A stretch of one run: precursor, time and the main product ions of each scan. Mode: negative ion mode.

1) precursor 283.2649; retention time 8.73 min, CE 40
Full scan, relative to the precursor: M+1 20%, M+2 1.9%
strong (>30%): 283.2649
weak (<5%): 283.3432 283.3485 283.3032 283.1918

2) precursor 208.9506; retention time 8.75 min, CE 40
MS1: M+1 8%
strong (>30%): 178.9119 208.9500 59.0140 107.9262

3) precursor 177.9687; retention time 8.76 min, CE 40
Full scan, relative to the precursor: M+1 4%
strong (>30%): 59.0140
weak (<5%): 90.9241

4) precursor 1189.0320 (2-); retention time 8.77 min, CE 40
strong (>30%): 1189.0355
medium (5-30%): 1180.0095 1180.5353 1310.5712 257.7460 249.8065 459.5700 513.4587 204.3889

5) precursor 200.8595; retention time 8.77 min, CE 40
strong (>30%): 99.9261 200.8596
medium (5-30%): 59.0140
weak (<5%): 100.9262

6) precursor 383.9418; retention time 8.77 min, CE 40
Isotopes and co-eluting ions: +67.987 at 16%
strong (>30%): 59.0141 235.9731
medium (5-30%): 172.9391 101.1302

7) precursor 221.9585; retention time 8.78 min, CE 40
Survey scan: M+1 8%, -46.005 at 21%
strong (>30%): 59.0139 177.9690
medium (5-30%): 115.9565

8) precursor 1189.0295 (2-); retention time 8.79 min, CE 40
strong (>30%): 1189.0189 1137.7393 1179.5442 1180.0297 1229.1884 1621.8762 800.4603
medium (5-30%): 228.8677 400.5720

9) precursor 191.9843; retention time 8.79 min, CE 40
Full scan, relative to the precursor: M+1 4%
strong (>30%): 59.0140
weak (<5%): 107.9267 150.9354

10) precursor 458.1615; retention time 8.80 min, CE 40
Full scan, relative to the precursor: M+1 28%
strong (>30%): 143.0466 306.0759 128.0357 398.2139 374.7052 270.0623

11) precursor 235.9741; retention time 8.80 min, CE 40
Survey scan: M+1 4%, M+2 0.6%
strong (>30%): 59.0140
medium (5-30%): 191.9845 235.9740

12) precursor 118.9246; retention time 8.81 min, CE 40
strong (>30%): 118.9246
medium (5-30%): 101.9242
weak (<5%): 99.9257 111.0050

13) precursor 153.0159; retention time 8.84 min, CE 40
strong (>30%): 133.0096
medium (5-30%): 153.0164 129.7496 60.7339 128.3758 61.5035 125.0979 141.4249

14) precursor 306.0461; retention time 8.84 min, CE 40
strong (>30%): 56.9370 232.8952 154.0416 174.0251

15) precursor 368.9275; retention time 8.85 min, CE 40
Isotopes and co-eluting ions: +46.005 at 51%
strong (>30%): 59.0140 234.9758
medium (5-30%): 98.2576 73.7840 66.5318 315.4214 79.5091 121.4499 109.8183 67.2868 97.3268

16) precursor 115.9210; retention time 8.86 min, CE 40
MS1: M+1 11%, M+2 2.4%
strong (>30%): 115.9209 99.9260

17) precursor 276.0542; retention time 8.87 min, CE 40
strong (>30%): 131.0145 75.0600 79.1022 223.9414

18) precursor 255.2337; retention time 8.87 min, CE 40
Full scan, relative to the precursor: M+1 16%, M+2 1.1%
strong (>30%): 255.2336
weak (<5%): 172.9433

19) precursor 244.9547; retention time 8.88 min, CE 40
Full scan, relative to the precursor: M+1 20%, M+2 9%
strong (>30%): 142.9252 244.9556
medium (5-30%): 143.9258 92.3939 182.4039
weak (<5%): 84.6097 52.4943 57.1595 227.5712

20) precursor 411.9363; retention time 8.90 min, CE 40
strong (>30%): 59.0139 302.2762 302.3123 166.1373

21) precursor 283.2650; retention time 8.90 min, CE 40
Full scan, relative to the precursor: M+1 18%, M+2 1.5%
strong (>30%): 283.2648
weak (<5%): 70.8154

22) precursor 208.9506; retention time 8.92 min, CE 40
strong (>30%): 178.9111 208.9514 59.0141
medium (5-30%): 107.9267

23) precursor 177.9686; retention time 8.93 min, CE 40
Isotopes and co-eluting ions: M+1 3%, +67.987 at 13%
strong (>30%): 59.0140
weak (<5%): 90.9241

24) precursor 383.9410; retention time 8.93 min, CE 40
strong (>30%): 59.0141 235.9744
medium (5-30%): 302.2896 207.9798 172.9525 238.7390 249.2926 64.0801

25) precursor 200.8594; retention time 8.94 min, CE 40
strong (>30%): 99.9261 200.8596
medium (5-30%): 59.0141
weak (<5%): 100.9262

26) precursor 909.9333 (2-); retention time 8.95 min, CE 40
strong (>30%): 966.3019 682.2725 318.2705

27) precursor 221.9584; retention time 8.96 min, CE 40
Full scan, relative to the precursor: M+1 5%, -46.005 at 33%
strong (>30%): 59.0139 177.9681
medium (5-30%): 57.9750

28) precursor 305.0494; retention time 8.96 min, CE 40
strong (>30%): 101.0252 173.0279 260.2788 91.0306 131.9174

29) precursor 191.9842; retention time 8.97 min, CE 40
strong (>30%): 59.0140
weak (<5%): 107.9267

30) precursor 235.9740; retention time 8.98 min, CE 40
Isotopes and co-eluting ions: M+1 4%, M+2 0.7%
strong (>30%): 59.0140
medium (5-30%): 191.9846
weak (<5%): 235.9742

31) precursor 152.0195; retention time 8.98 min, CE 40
strong (>30%): 132.0133
medium (5-30%): 133.0094 152.0195 77.1116 98.0879

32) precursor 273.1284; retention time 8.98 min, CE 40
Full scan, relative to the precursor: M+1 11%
strong (>30%): 128.0997 124.8919 91.8683 186.9382

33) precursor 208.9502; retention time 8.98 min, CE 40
strong (>30%): 178.9114 208.9513 59.0139
medium (5-30%): 107.9263 149.9386 149.1109 101.1275

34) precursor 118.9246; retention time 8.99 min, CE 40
strong (>30%): 118.9247
medium (5-30%): 101.9242
weak (<5%): 99.9258 101.9310 102.9299

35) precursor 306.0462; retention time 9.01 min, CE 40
strong (>30%): 61.7632 81.4618 102.8246 189.5817 302.2903 68.3685 79.8804 241.8303 66.8687 57.8040

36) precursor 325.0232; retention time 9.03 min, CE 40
strong (>30%): 149.0614
medium (5-30%): 108.8794 76.0169 322.7120

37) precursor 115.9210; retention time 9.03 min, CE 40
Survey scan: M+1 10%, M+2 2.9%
strong (>30%): 115.9210 99.9261

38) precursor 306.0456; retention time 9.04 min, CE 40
strong (>30%): 174.0243 283.6949 70.0492 114.8817 216.0357 207.7648

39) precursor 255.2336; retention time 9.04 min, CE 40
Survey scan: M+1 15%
strong (>30%): 255.2336
weak (<5%): 255.1673

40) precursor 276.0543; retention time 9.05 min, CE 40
strong (>30%): 131.0137 130.0172 129.8986 272.7843

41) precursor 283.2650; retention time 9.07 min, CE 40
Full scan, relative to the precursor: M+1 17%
strong (>30%): 283.2650
weak (<5%): 283.3421 283.1678

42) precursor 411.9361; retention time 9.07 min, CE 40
strong (>30%): 59.0139 235.9747
medium (5-30%): 296.6898 85.0096

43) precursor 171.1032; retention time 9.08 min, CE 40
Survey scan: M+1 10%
strong (>30%): 171.1031
weak (<5%): 153.0930

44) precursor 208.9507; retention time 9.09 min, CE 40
strong (>30%): 178.9114 208.9509 59.0140
medium (5-30%): 107.9266 189.1531

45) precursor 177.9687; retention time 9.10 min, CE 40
strong (>30%): 59.0140
weak (<5%): 90.9239

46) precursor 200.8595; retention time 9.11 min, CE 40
strong (>30%): 99.9261 200.8597
medium (5-30%): 59.0140
weak (<5%): 100.9262

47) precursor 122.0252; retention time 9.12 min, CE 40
strong (>30%): 122.0250 94.0301 66.0351
medium (5-30%): 86.0426

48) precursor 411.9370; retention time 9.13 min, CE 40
strong (>30%): 59.0138 235.9748 377.4307 176.8320 165.1800 70.9029

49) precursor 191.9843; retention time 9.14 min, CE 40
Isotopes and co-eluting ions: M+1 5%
strong (>30%): 59.0140
medium (5-30%): 107.9268

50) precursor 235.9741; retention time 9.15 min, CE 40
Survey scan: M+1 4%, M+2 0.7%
strong (>30%): 59.0140
medium (5-30%): 191.9845 235.9742
weak (<5%): 208.9509

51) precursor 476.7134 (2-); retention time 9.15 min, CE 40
strong (>30%): 198.2502 107.4147 114.1740 410.6655 174.8301 160.1403

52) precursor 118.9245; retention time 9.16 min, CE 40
strong (>30%): 118.9246
medium (5-30%): 101.9243
weak (<5%): 99.9258 101.9309

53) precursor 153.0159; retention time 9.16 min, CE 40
strong (>30%): 133.0095
medium (5-30%): 153.0162 59.0401 50.9509 56.9735

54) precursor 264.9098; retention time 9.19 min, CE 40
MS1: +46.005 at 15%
strong (>30%): 133.0097 142.9255 264.9106
medium (5-30%): 221.0239 63.9577 69.8784

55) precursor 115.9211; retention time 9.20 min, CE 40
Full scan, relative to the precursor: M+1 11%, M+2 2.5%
strong (>30%): 115.9210 99.9261

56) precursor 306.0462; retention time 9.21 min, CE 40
strong (>30%): 288.0350 77.3905 65.6442 102.5016 50.4624

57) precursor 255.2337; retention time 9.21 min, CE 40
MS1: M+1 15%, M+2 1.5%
strong (>30%): 255.2337
weak (<5%): 63.8078

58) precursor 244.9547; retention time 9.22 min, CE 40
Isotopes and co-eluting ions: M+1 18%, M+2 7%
strong (>30%): 142.9252 244.9559
weak (<5%): 67.9926 63.9837

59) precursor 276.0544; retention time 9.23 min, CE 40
strong (>30%): 130.0178 126.0168 72.9431 60.9916

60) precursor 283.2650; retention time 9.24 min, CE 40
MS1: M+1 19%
strong (>30%): 283.2649
weak (<5%): 70.8155

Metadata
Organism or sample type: Mus musculus
Mass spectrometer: Thermo Q Exactive HF hybrid Orbitrap
Preparation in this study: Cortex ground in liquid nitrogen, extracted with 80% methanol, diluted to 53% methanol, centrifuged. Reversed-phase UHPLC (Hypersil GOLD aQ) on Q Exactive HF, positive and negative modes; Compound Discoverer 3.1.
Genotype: FMR1 knockout
Material: anterior cingulate cortex
Sample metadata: sample source: Anterior Cingulate Cortex; chromatography: Reversed phase; Thermo Hypersil GOLD aQ (100 x 2.1mm,1.9um); treatment: KO
Data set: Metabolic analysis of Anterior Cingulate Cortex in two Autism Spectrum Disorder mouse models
